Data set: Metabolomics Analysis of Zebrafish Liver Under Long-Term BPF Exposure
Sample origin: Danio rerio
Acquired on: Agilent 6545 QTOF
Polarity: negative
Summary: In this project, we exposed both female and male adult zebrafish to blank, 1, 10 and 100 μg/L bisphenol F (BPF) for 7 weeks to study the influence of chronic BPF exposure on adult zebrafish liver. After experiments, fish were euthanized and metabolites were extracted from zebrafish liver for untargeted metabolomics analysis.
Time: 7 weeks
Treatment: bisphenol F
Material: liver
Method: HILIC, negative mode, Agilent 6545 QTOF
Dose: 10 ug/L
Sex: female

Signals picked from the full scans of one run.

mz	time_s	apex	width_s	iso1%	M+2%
88.0	312	3.3e2	6	-	-
229.1	312	3.0e2	15	-	-
293.2	314	4.1e2	53	-	-
245.1	314	3.6e2	5	-	-
175.0	314	3.6e2	12	-	-
115.1	316	4.4e2	19	-	-
116.0	316	3.8e2	9	-	-
140.1	316	3.7e2	41	-	-
85.0	316	3.0e2	10	-	-
212.1	317	2.8e2	6	-	-
169.1	318	3.7e2	20	-	-
129.1	318	3.0e2	7	-	-
171.1	318	2.7e2	9	-	-
140.1	319	4.5e2	38	-	-
354.0	319	4.2e2	6	-	-
170.1	319	3.9e2	4	-	-
357.1	319	3.4e2	4	-	-
222.1	323	4.1e2	6	-	-
317.0	323	3.3e2	6	-	-
117.0	323	3.0e2	22	-	-
315.1	326	4.1e2	6	-	-
85.0	326	3.0e2	8	-	-
190.0	328	3.6e2	21	-	-
157.1	329	4.0e2	29	-	-
81.0	329	3.0e2	26	-	-
101.0	334	3.7e2	84	-	-
214.1	334	3.4e2	7	-	-
188.0	335	4.2e2	8	-	-
443.1	336	4.0e2	8	-	-
449.1	336	3.3e2	4	-	-
145.1	336	3.0e2	6	-	-
486.1	337	3.5e2	5	-	-
97.0	337	3.4e2	7	-	-
87.0	342	3.9e2	49	-	-
206.0	342	3.4e2	14	-	-
117.0	344	4.5e2	19	-	-
196.1	344	4.5e2	15	-	-
158.0	344	3.5e2	5	-	-
560.9	345	3.8e2	51	-	-
425.1	345	3.6e2	4	-	-
353.2	346	3.7e2	5	-	-
105.9	346	3.5e2	24	-	-
190.0	347	3.8e2	12	-	-
229.0	348	4.5e2	14	-	-
237.1	348	3.8e2	9	-	-
344.1	348	3.0e2	6	-	-
311.2	349	2.6e2	6	-	-
463.1	350	4.2e2	17	-	-
360.0	350	4.0e2	13	-	-
254.0	351	3.5e2	12	-	-
220.0	351	3.4e2	9	-	-
141.0	351	3.0e2	9	-	-
215.1	352	4.2e2	21	-	-
201.0	352	3.7e2	21	-	-
107.0	353	3.4e2	7	-	-
293.2	354	3.3e2	13	-	-
242.1	356	3.7e2	19	-	-
191.1	358	3.9e2	6	-	-
308.1	359	3.5e2	9	-	-
630.1	365	3.8e2	6	-	-
143.1	367	3.3e2	14	-	-
157.1	369	3.0e2	14	-	-
105.9	375	3.1e2	28	-	-
196.0	379	4.0e2	7	-	-
271.0	382	4.5e2	6	-	-
146.0	382	3.9e2	8	-	-
560.9	382	3.6e2	26	-	-
292.1	384	3.4e2	4	-	-
121.0	385	3.7e2	20	-	-
187.0	385	3.3e2	6	-	-
125.0	386	4.1e2	6	-	-
101.1	388	3.2e2	4	-	-
481.2	389	3.4e2	4	-	-
159.0	390	3.4e2	7	-	-
87.0	392	3.9e2	15	-	-
114.0	393	4.2e2	6	-	-
103.0	393	2.9e2	9	-	-
293.2	394	3.0e2	17	-	-
237.1	395	2.7e2	8	-	-
305.0	396	4.3e2	5	-	-
165.0	396	3.7e2	20	-	-
466.1	397	4.0e2	6	-	-
101.0	397	3.8e2	30	-	-
171.0	397	3.5e2	5	-	-
89.0	398	4.3e2	26	-	-
551.1	399	4.2e2	4	-	-
252.0	400	4.0e2	5	-	-
200.1	401	4.3e2	7	-	-
282.9	402	3.7e2	4	-	-
85.0	403	2.3e2	10	-	-
188.1	406	2.8e2	6	-	-
143.1	407	3.3e2	33	-	-
969.2	408	4.5e2	6	-	-
157.1	408	3.6e2	23	-	-
809.2	409	3.8e2	7	-	-
175.1	412	3.5e2	9	-	-
339.9	416	4.2e2	118	-	-
145.0	416	3.6e2	4	-	-
173.0	416	3.5e2	4	-	-
185.1	417	2.8e2	4	-	-
557.1	430	4.4e2	6	-	-
96.0	430	3.3e2	19	-	-
166.1	431	3.8e2	43	-	-
129.0	431	3.1e2	6	-	-
536.1	431	3.0e2	4	-	-
191.0	433	2.7e2	14	-	-
649.2	435	4.4e2	4	-	-
169.0	437	3.6e2	8	-	-
143.1	437	3.3e2	92	-	-
101.1	438	2.5e2	7	-	-
281.1	439	3.7e2	16	-	-
154.0	440	4.4e2	5	-	-
930.2	444	4.4e2	8	-	-
85.0	446	2.6e2	9	-	-
613.1	448	4.4e2	7	-	-
445.0	449	4.2e2	6	-	-
560.9	450	3.0e2	16	-	-
115.1	451	3.9e2	34	-	-
221.0	454	4.2e2	4	-	-
222.0	454	3.8e2	4	-	-
71.0	455	4.0e2	12	-	-
294.0	457	4.0e2	4	-	-
124.0	457	3.4e2	7	-	-
254.9	460	4.3e2	13	-	-
455.0	460	3.7e2	4	-	-
467.0	461	4.3e2	4	-	-
175.0	461	3.9e2	17	-	-
163.0	466	4.3e2	30	-	-
535.0	466	4.1e2	6	-	-
83.0	466	2.8e2	5	-	-
161.0	472	4.3e2	16	-	-
209.0	480	3.2e2	9	-	-
143.9	484	3.1e2	10	-	-
129.0	490	4.0e2	7	-	-
85.0	490	3.0e2	21	-	-
96.0	495	4.0e2	62	-	-
157.1	495	3.4e2	6	-	-
372.0	496	4.5e2	7	-	-
115.1	499	3.7e2	37	-	-
483.0	511	4.1e2	13	-	-
77.0	513	4.4e2	94	-	-
167.0	514	3.3e2	8	-	-
305.6	516	2.9e2	4	-	-
96.0	518	3.1e2	6	-	-
143.1	521	2.5e2	11	-	-
398.8	526	4.0e2	4	-	-
81.0	526	3.3e2	42	-	-
300.9	526	3.2e2	5	-	-
374.8	526	3.2e2	5	-	-
166.9	530	3.2e2	11	-	-
184.9	531	4.0e2	7	-	-
140.9	534	3.5e2	9	-	-
185.0	535	3.3e2	5	-	-
601.0	538	4.4e2	6	-	-
522.0	550	3.7e2	12	-	-
115.1	557	3.5e2	43	-	-
133.0	560	3.3e2	17	-	-
123.9	564	2.5e2	16	-	-
97.0	569	3.8e2	67	-	-
143.1	569	3.2e2	4	-	-
157.1	569	2.8e2	11	-	-
166.1	570	2.6e2	13	-	-
81.0	573	3.0e2	14	-	-
191.0	577	3.9e2	30	-	-
107.9	589	2.5e2	10	-	-
174.0	595	3.2e2	46	-	-
85.0	597	2.8e2	14	-	-
238.9	601	3.1e2	7	-	-
560.9	603	3.2e2	7	-	-
143.1	604	3.4e2	21	-	-
81.0	609	3.1e2	12	-	-
133.0	609	2.9e2	17	-	-
145.0	613	2.7e2	19	-	-
232.9	616	3.7e2	91	-	-
85.0	616	2.7e2	8	-	-
560.9	621	2.8e2	6	-	-
133.0	632	3.4e2	6	-	-
81.0	634	2.9e2	14	-	-
174.0	637	2.7e2	21	-	-
97.0	639	3.2e2	18	-	-
115.1	640	3.6e2	85	-	-
81.0	644	3.3e2	43	-	-
97.0	649	3.8e2	6	-	-
123.9	649	2.5e2	9	-	-
293.2	653	4.1e2	186	-	-
339.9	654	4.0e2	212	-	-
115.1	663	3.3e2	19	-	-
232.9	665	2.2e2	10	-	-
560.9	669	3.0e2	26	-	-
133.0	684	3.9e2	106	-	-
560.9	687	2.8e2	9	-	-
97.0	705	2.7e2	12	-	-
115.1	710	3.3e2	35	-	-
143.1	715	3.2e2	7	-	-
81.0	716	2.9e2	7	-	-
116.9	720	2.8e2	8	-	-
81.0	728	4.1e2	9	-	-
560.9	728	3.2e2	46	-	-
97.0	739	2.9e2	12	-	-
143.1	743	2.9e2	9	-	-
107.9	756	2.8e2	13	-	-
143.1	760	2.9e2	7	-	-
339.9	763	3.3e2	23	-	-
81.0	763	2.5e2	10	-	-
250.0	775	2.7e2	12	-	-
143.1	786	2.7e2	6	-	-
96.0	790	3.4e2	9	-	-
89.0	790	3.7e2	37	-	-
81.0	801	3.0e2	19	-	-
96.0	802	3.1e2	30	-	-
115.1	817	2.6e2	8	-	-
77.0	829	3.6e2	29	-	-
234.9	835	3.8e2	51	-	-
81.0	841	2.9e2	18	-	-
115.1	845	2.9e2	15	-	-
96.0	854	3.0e2	16	-	-
293.2	865	2.7e2	18	-	-
96.0	870	2.6e2	7	-	-
293.2	886	2.8e2	13	-	-
96.0	903	2.9e2	31	-	-
123.9	905	3.2e2	9	-	-
81.0	918	2.8e2	10	-	-
77.0	931	3.4e2	26	-	-
107.9	932	2.7e2	8	-	-
96.0	959	3.9e2	23	-	-
103.0	968	3.0e2	7	-	-
246.0	971	3.3e2	15	-	-
183.0	973	3.3e2	50	-	-
265.0	975	2.8e2	12	-	-
85.0	982	3.2e2	10	-	-
415.0	987	2.9e2	11	-	-
95.0	994	3.1e2	15	-	-
325.0	1008	3.4e2	67	-	-
246.0	1012	3.6e2	28	-	-
85.0	1014	3.2e2	24	-	-
95.0	1027	3.4e2	7	-	-
85.0	1031	3.3e2	16	-	-
265.0	1032	3.2e2	19	-	-
183.0	1046	3.4e2	45	-	-
325.0	1048	3.0e2	21	-	-
495.0	1050	2.9e2	6	-	-
325.0	1063	3.3e2	15	-	-
491.0	1068	3.3e2	19	-	-
281.0	1071	3.9e2	81	-	-
265.0	1072	3.3e2	12	-	-
103.0	1074	4.3e2	145	-	-
196.0	1077	3.1e2	48	-	-
246.0	1079	3.3e2	59	-	-
95.0	1081	3.6e2	14	-	-
129.0	1081	2.3e2	5	-	-
95.0	1091	3.7e2	27	-	-
265.0	1092	2.8e2	8	-	-
85.0	1101	4.1e2	127	-	-
415.0	1101	2.5e2	10	-	-
325.0	1112	3.2e2	52	-	-
491.0	1113	3.9e2	85	-	-
246.0	1117	2.8e2	30	-	-
129.0	1123	3.7e2	16	-	-
95.0	1125	3.0e2	16	-	-
325.0	1137	3.3e2	36	-	-
265.0	1139	2.7e2	18	-	-
183.0	1142	2.5e2	16	-	-
129.0	1144	2.8e2	36	-	-
495.0	1152	2.7e2	26	-	-
95.0	1161	2.8e2	9	-	-
196.0	1163	3.3e2	55	-	-
265.0	1180	2.9e2	5	-	-
957.0	1187	2.9e2	18	-	-
325.0	1188	3.3e2	19	-	-
246.0	1188	2.9e2	22	-	-
196.0	1191	3.8e2	13	-	-
85.0	1191	3.5e2	23	-	-
95.0	1193	3.2e2	37	-	-
196.0	1202	3.0e2	6	-	-
129.0	1204	3.1e2	20	-	-
491.0	1212	3.4e2	132	-	-
85.0	1212	3.2e2	4	-	-
957.0	1212	2.7e2	13	-	-
246.0	1217	3.2e2	65	-	-
95.0	1223	3.4e2	31	-	-
325.0	1229	3.0e2	15	-	-
265.0	1231	2.6e2	6	-	-
196.0	1232	3.5e2	49	-	-
129.0	1236	2.8e2	6	-	-
183.0	1241	2.5e2	5	-	-
495.0	1247	2.9e2	39	-	-
265.0	1258	2.9e2	15	-	-
183.0	1258	2.7e2	13	-	-
129.0	1269	3.0e2	14	-	-
325.0	1276	3.1e2	77	-	-
957.0	1281	2.7e2	17	-	-
196.0	1287	2.8e2	11	-	-
85.0	1288	4.0e2	70	-	-
95.0	1295	3.2e2	11	-	-
85.0	1303	3.7e2	35	-	-
196.0	1304	3.6e2	21	-	-
95.0	1304	3.5e2	32	-	-
246.0	1309	2.7e2	16	-	-
491.0	1322	3.5e2	74	-	-
957.0	1331	2.6e2	9	-	-
325.0	1334	2.7e2	11	-	-
85.0	1336	3.9e2	5	-	-
196.0	1357	3.5e2	34	-	-
183.0	1375	2.4e2	8	-	-
95.0	1376	3.8e2	40	-	-
246.0	1386	2.7e2	11	-	-
183.0	1390	2.7e2	10	-	-
95.0	1399	3.0e2	20	-	-
183.0	1403	2.8e2	10	-	-
246.0	1411	3.2e2	23	-	-
196.0	1416	3.5e2	18	-	-
325.0	1419	2.7e2	11	-	-
491.0	1423	3.6e2	26	-	-
246.0	1426	3.3e2	8	-	-
